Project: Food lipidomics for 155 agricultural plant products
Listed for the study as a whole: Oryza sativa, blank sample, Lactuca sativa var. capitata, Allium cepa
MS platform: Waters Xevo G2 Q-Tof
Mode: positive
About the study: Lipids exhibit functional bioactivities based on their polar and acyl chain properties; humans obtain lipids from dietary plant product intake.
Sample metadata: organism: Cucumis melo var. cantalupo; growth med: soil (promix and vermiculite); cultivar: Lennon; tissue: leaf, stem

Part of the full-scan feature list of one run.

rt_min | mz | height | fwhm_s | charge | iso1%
2.69 | 155.111 | 3.8e2 | 6 | - | -
2.71 | 114.092 | 3.4e2 | 23 | - | -
2.72 | 509.358 | 1.1e3 | 6 | - | -
2.72 | 301.217 | 8.8e2 | 7 | - | -
2.72 | 190.959 | 8.2e2 | 9 | - | -
2.72 | 367.265 | 6.5e2 | 6 | - | -
2.72 | 219.174 | 3.6e2 | 8 | - | -
2.74 | 617.422 | 1.2e3 | 5 | - | -
2.74 | 149.022 | 7.2e2 | 6 | - | -
2.74 | 710.459 | 3.7e2 | 6 | - | -
2.76 | 968.599 | 1.2e3 | 4 | - | -
2.76 | 989.636 | 3.9e2 | 6 | - | -
2.78 | 975.573 | 8.9e2 | 10 | - | -
2.79 | 794.530 | 1.7e3 | 9 | 1 | 30
2.80 | 792.514 | 1.0e3 | 6 | - | -
2.80 | 815.490 | 4.8e2 | 6 | - | -
2.80 | 419.273 | 3.8e2 | 7 | - | -
2.80 | 629.452 | 3.4e2 | 6 | - | -
2.82 | 427.784 | 6.2e2 | 6 | - | -
2.82 | 716.510 | 3.5e2 | 9 | - | -
2.83 | 688.492 | 5.9e2 | 5 | - | -
2.85 | 428.792 | 1.2e3 | 8 | - | -
2.85 | 420.289 | 8.1e2 | 15 | - | -
2.85 | 660.480 | 3.4e2 | 18 | - | -
2.85 | 421.788 | 6.1e2 | 7 | - | -
2.87 | 228.196 | 1.6e3 | 4 | - | -
2.87 | 601.311 | 3.7e2 | 7 | - | -
2.87 | 175.147 | 3.3e2 | 4 | - | -
2.88 | 170.127 | 6.9e2 | 12 | - | -
2.88 | 211.170 | 4.5e2 | 4 | - | -
2.88 | 129.104 | 3.6e2 | 10 | - | -
2.88 | 681.504 | 3.3e2 | 5 | - | -
2.90 | 221.151 | 6.3e2 | 25 | - | -
2.90 | 814.571 | 5.7e2 | 8 | - | -
2.90 | 922.582 | 5.3e2 | 6 | - | -
2.90 | 699.523 | 3.5e2 | 8 | - | -
2.92 | 169.134 | 7.1e2 | 19 | - | -
2.92 | 777.486 | 3.2e2 | 11 | - | -
2.96 | 797.552 | 1.1e3 | 9 | 1 | 70
2.96 | 335.264 | 3.9e2 | 5 | - | -
2.96 | 587.453 | 3.4e2 | 10 | - | -
3.00 | 779.515 | 1.3e3 | 7 | - | -
3.00 | 190.958 | 8.5e2 | 60 | - | -
3.00 | 780.534 | 7.6e2 | 13 | - | -
3.00 | 424.794 | 5.0e2 | 10 | - | -
3.00 | 568.412 | 4.5e2 | 11 | - | -
3.02 | 171.152 | 7.3e2 | 21 | - | -
3.02 | 837.583 | 4.5e2 | 7 | - | -
3.02 | 128.109 | 4.0e2 | 18 | - | -
3.05 | 423.792 | 5.9e2 | 14 | - | -
3.06 | 800.547 | 1.1e3 | 13 | - | -
3.06 | 778.512 | 6.1e2 | 10 | - | -
3.06 | 188.953 | 4.9e2 | 11 | - | -
3.06 | 301.217 | 3.7e2 | 16 | - | -
3.06 | 183.152 | 3.5e2 | 13 | - | -
3.06 | 412.277 | 3.4e2 | 20 | - | -
3.08 | 777.497 | 8.7e2 | 11 | - | -
3.08 | 429.790 | 5.3e2 | 15 | - | -
3.11 | 449.332 | 9.5e2 | 10 | - | -
3.11 | 413.265 | 7.2e2 | 11 | - | -
3.11 | 411.781 | 7.0e2 | 11 | - | -
3.11 | 566.373 | 6.2e2 | 26 | - | -
3.11 | 549.414 | 5.8e2 | 14 | - | -
3.11 | 451.354 | 5.4e2 | 9 | - | -
3.11 | 771.532 | 5.1e2 | 13 | - | -
3.11 | 427.353 | 4.0e2 | 8 | - | -
3.11 | 142.124 | 3.4e2 | 31 | - | -
3.15 | 436.347 | 1.1e3 | 15 | - | -
3.15 | 799.566 | 9.7e2 | 7 | - | -
3.15 | 791.520 | 9.2e2 | 18 | - | -
3.15 | 813.565 | 4.9e2 | 16 | - | -
3.15 | 714.490 | 4.0e2 | 16 | - | -
3.15 | 403.767 | 3.9e2 | 15 | - | -
3.18 | 837.544 | 3.4e2 | 13 | - | -
3.21 | 372.312 | 5.8e2 | 13 | - | -
3.24 | 142.027 | 1.4e3 | 10 | - | -
3.24 | 797.561 | 1.3e3 | 19 | - | -
3.24 | 770.521 | 1.0e3 | 18 | - | -
3.24 | 812.581 | 7.4e2 | 16 | - | -
3.24 | 690.501 | 5.2e2 | 20 | - | -
3.24 | 741.498 | 4.9e2 | 11 | - | -
3.28 | 441.808 | 6.2e2 | 11 | - | -
3.28 | 689.500 | 6.0e2 | 21 | - | -
3.28 | 794.509 | 5.5e2 | 15 | - | -
3.28 | 199.168 | 3.4e2 | 16 | - | -
3.33 | 768.497 | 7.2e2 | 8 | - | -
3.33 | 573.482 | 3.3e2 | 11 | - | -
3.36 | 824.583 | 1.3e3 | 21 | - | -
3.36 | 688.488 | 9.0e2 | 31 | - | -
3.36 | 149.932 | 8.9e2 | 100 | - | -
3.36 | 794.545 | 6.3e2 | 13 | - | -
3.36 | 690.516 | 6.3e2 | 9 | - | -
3.36 | 778.564 | 3.6e2 | 15 | - | -
3.36 | 776.500 | 3.3e2 | 7 | - | -
3.39 | 611.468 | 6.3e2 | 10 | - | -
3.39 | 691.515 | 4.7e2 | 10 | - | -
3.45 | 828.610 | 7.0e2 | 8 | - | -
3.45 | 789.499 | 7.0e2 | 13 | - | -
3.45 | 818.569 | 6.3e2 | 21 | - | -
3.47 | 430.314 | 1.5e3 | 8 | - | -
